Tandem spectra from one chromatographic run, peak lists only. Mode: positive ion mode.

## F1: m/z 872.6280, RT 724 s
275.1524	85
277.0989	102
323.1153	252
360.1431	97
402.1974	101
700.4697	87
760.4829	92
764.4850	92
812.5978	119
816.5592	153
817.5736	101
840.9081	85
870.6045	486
872.6174	999

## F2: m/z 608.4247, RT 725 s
250.0852	66
291.2253	67
605.4180	72
606.4203	66
606.4642	51
608.4203	999

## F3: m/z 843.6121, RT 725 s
408.2908	110
417.2707	100
533.2463	93
583.2513	71
585.2589	80
617.5077	77
618.5052	138
761.5963	108
777.5447	85
783.5807	171
784.5892	83
839.5026	80
840.4938	115
843.6019	999

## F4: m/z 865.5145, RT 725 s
250.1638	61
259.0970	86
265.1018	72
293.0996	106
311.1101	162
351.1048	64
583.2524	134
584.2556	85
609.2719	159
610.2665	142
861.5724	197
862.5734	138
863.5762	548
865.5038	999

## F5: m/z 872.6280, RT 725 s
287.0871	75
316.1552	114
323.1104	173
362.1628	139
380.1653	89
757.5369	83
758.4843	91
759.4785	81
783.5884	83
812.5946	77
868.6254	97
869.5097	97
870.5939	429
872.6211	999

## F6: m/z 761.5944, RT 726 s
198.9700	107
211.0921	140
281.0554	79
285.0068	76
299.0640	74
371.1051	80
505.3512	190
506.3551	82
551.5084	110
646.4583	95
757.5723	156
758.5760	313
759.5696	190
761.5920	999

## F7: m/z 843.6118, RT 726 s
305.1493	160
323.1700	94
601.4141	139
617.5068	95
671.4543	131
731.4828	124
761.6133	124
783.5913	296
784.5904	223
839.4943	155
840.4850	144
840.5341	159
841.4814	123
843.6041	999

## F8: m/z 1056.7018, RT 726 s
271.0358	86
352.1906	65
398.2002	80
399.2026	71
416.2009	62
426.1949	103
444.2072	95
462.2087	71
937.6730	96
938.6571	90
996.6706	147
997.6877	74
998.7064	113
1056.6948	999

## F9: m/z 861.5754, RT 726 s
265.1031	249
275.0902	240
309.1009	240
311.1133	452
351.1075	352
365.1543	229
367.1664	240
583.2543	644
609.2676	266
751.4537	318
801.5574	309
858.5984	824
859.5999	409
861.5714	999

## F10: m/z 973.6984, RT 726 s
333.0899	86
351.1092	185
352.1060	95
595.2154	92
607.2567	90
628.2522	109
659.2687	89
801.5334	95
914.6839	87
939.5708	99
970.6108	92
970.7361	149
971.7007	235
973.6965	999

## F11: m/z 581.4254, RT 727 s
180.1006	118
295.1798	51
313.1805	104
314.1858	50
341.2159	72
578.4387	70
579.4551	33
581.4250	999

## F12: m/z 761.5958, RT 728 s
195.1451	45
198.9763	79
211.0938	210
239.2444	49
432.2600	73
445.1178	52
483.3593	52
505.3539	186
506.3552	75
704.5496	52
757.5709	109
758.5732	64
759.5803	62
761.5917	999

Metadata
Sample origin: Cyanobacteria
Acquired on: maXis
Preparation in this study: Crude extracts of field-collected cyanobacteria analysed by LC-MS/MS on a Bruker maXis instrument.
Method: maXis LC-MS/MS
Material: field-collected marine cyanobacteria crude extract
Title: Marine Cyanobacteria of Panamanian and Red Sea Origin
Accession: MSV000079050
